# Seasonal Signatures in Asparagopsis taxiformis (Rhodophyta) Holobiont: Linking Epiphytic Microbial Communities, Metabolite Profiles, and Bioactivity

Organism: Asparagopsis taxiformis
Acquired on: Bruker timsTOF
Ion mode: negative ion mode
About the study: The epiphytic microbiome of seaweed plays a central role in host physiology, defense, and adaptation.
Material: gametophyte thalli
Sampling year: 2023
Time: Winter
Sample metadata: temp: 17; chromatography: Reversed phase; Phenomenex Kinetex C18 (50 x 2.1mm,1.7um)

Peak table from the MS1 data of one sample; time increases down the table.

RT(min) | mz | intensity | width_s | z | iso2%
8.40 | 796.8904 | 1.6e3 | 12 | - | -
8.40 | 826.8640 | 1.5e3 | 7 | - | -
8.42 | 555.3177 | 2.8e3 | 5 | - | -
8.42 | 220.1472 | 2.3e3 | 5 | - | -
8.42 | 824.8670 | 1.5e3 | 11 | - | -
8.48 | 134.9732 | 2.0e3 | 57 | - | -
8.48 | 188.9054 | 2.0e3 | 9 | - | -
8.48 | 870.8722 | 1.7e3 | 6 | - | -
8.50 | 892.8329 | 3.0e3 | 15 | - | -
8.50 | 954.7755 | 1.9e3 | 11 | - | -
8.50 | 952.7778 | 1.8e3 | 9 | - | -
8.50 | 331.2868 | 1.4e3 | 6 | - | -
8.53 | 932.8720 | 2.8e3 | 11 | - | -
8.53 | 290.7759 | 2.0e3 | 70 | - | -
8.53 | 935.8474 | 1.6e3 | 10 | - | -
8.53 | 430.2501 | 1.3e3 | 9 | - | -
8.57 | 649.3806 | 2.4e3 | 6 | - | -
8.57 | 489.2689 | 1.9e3 | 61 | - | -
8.59 | 918.8570 | 2.4e3 | 13 | - | -
8.59 | 343.2678 | 2.1e3 | 49 | - | -
8.59 | 271.2283 | 1.8e3 | 75 | - | -
8.59 | 233.1545 | 1.6e3 | 5 | - | -
8.59 | 327.1800 | 1.2e3 | 24 | - | -
8.61 | 571.3498 | 2.8e3 | 7 | - | -
8.61 | 433.3330 | 2.7e3 | 6 | - | -
8.61 | 633.0148 | 2.1e3 | 14 | - | -
8.61 | 557.3339 | 1.8e3 | 6 | - | -
8.63 | 184.8639 | 2.5e3 | 131 | - | -
8.63 | 127.0015 | 1.8e3 | 21 | - | -
8.63 | 469.2385 | 1.7e3 | 84 | - | -
8.68 | 766.9191 | 1.8e3 | 14 | - | -
8.68 | 430.2504 | 1.3e3 | 6 | - | -
8.74 | 833.5421 | 2.0e3 | 16 | - | -
8.74 | 365.2193 | 1.4e3 | 18 | - | -
8.76 | 351.2035 | 2.1e3 | 23 | - | -
8.81 | 912.8473 | 2.4e3 | 9 | - | -
8.81 | 669.4749 | 1.9e3 | 15 | - | -
8.81 | 796.8859 | 1.8e3 | 14 | - | -
8.81 | 946.7691 | 1.4e3 | 7 | - | -
8.83 | 926.8608 | 2.4e3 | 6 | - | -
8.83 | 929.8372 | 1.8e3 | 8 | - | -
8.85 | 368.3176 | 2.4e3 | 8 | - | -
8.85 | 414.3223 | 2.3e3 | 8 | - | -
8.89 | 783.5267 | 1.4e3 | 14 | - | -
8.89 | 240.7924 | 1.4e3 | 17 | - | -
8.92 | 130.9444 | 2.1e3 | 37 | - | -
8.92 | 491.3215 | 1.7e3 | 14 | - | -
8.92 | 522.3838 | 1.7e3 | 5 | - | -
8.92 | 870.5300 | 1.5e3 | 7 | - | -
8.94 | 711.4229 | 2.6e3 | 11 | - | -
8.94 | 884.5449 | 2.3e3 | 16 | 1 | -
8.94 | 760.9073 | 1.1e3 | 6 | - | -
8.96 | 794.8864 | 2.5e3 | 19 | - | -
8.99 | 699.3869 | 3.0e3 | 12 | - | -
8.99 | 766.9209 | 3.0e3 | 11 | - | -
8.99 | 373.2030 | 2.8e3 | 6 | - | -
8.99 | 774.9491 | 2.5e3 | 9 | - | -
8.99 | 810.8693 | 1.5e3 | 8 | - | -
9.01 | 791.9390 | 1.7e3 | 11 | - | -
9.01 | 857.8598 | 1.4e3 | 7 | - | -
9.03 | 411.1700 | 1.7e3 | 22 | - | -
9.05 | 254.2492 | 1.5e3 | 13 | - | -
9.07 | 607.0354 | 1.5e3 | 9 | - | -
9.09 | 489.1906 | 2.2e3 | 60 | - | -
9.09 | 465.2248 | 1.8e3 | 56 | - | -
9.09 | 488.2580 | 1.4e3 | 7 | - | -
9.09 | 114.9344 | 1.4e3 | 33 | - | -
9.09 | 369.2812 | 1.3e3 | 20 | - | -
9.09 | 367.1629 | 1.2e3 | 15 | - | -
9.12 | 172.9581 | 1.9e3 | 84 | - | -
9.12 | 878.8371 | 1.9e3 | 11 | - | -
9.12 | 968.7745 | 1.8e3 | 8 | - | -
9.14 | 886.8670 | 1.7e3 | 10 | - | -
9.14 | 475.2531 | 1.1e3 | 16 | - | -
9.16 | 410.2668 | 2.4e3 | 58 | - | -
9.16 | 477.3593 | 2.2e3 | 6 | - | -
9.16 | 353.3071 | 1.9e3 | 6 | - | -
9.16 | 359.0879 | 1.9e3 | 9 | - | -
9.16 | 154.9476 | 1.6e3 | 78 | - | -
9.22 | 768.9097 | 2.8e3 | 20 | - | -
9.22 | 468.2295 | 2.3e3 | 10 | - | -
9.22 | 860.8451 | 1.6e3 | 14 | - | -
9.25 | 770.9050 | 2.1e3 | 16 | - | -
9.25 | 415.3075 | 1.6e3 | 8 | - | -
9.27 | 469.2874 | 2.9e3 | 61 | - | -
9.30 | 242.7905 | 2.8e3 | 60 | - | -
9.30 | 240.7926 | 1.7e3 | 35 | - | -
9.33 | 858.8720 | 2.7e3 | 8 | - | -
9.33 | 470.2617 | 1.2e3 | 14 | - | -
9.39 | 783.5260 | 1.2e3 | 8 | - | -
9.41 | 548.4694 | 2.6e3 | 10 | - | -
9.44 | 487.1929 | 1.7e3 | 41 | - | -
9.47 | 332.2973 | 2.9e3 | 24 | - | -
9.47 | 599.5450 | 2.4e3 | 12 | - | -
9.47 | 654.3026 | 1.4e3 | 13 | - | -
9.47 | 560.2792 | 1.2e3 | 9 | - | -
9.50 | 536.2952 | 2.4e3 | 21 | - | -
9.50 | 447.2387 | 1.8e3 | 39 | - | -
9.50 | 325.0102 | 1.7e3 | 9 | - | -
9.50 | 236.1055 | 1.3e3 | 47 | - | -
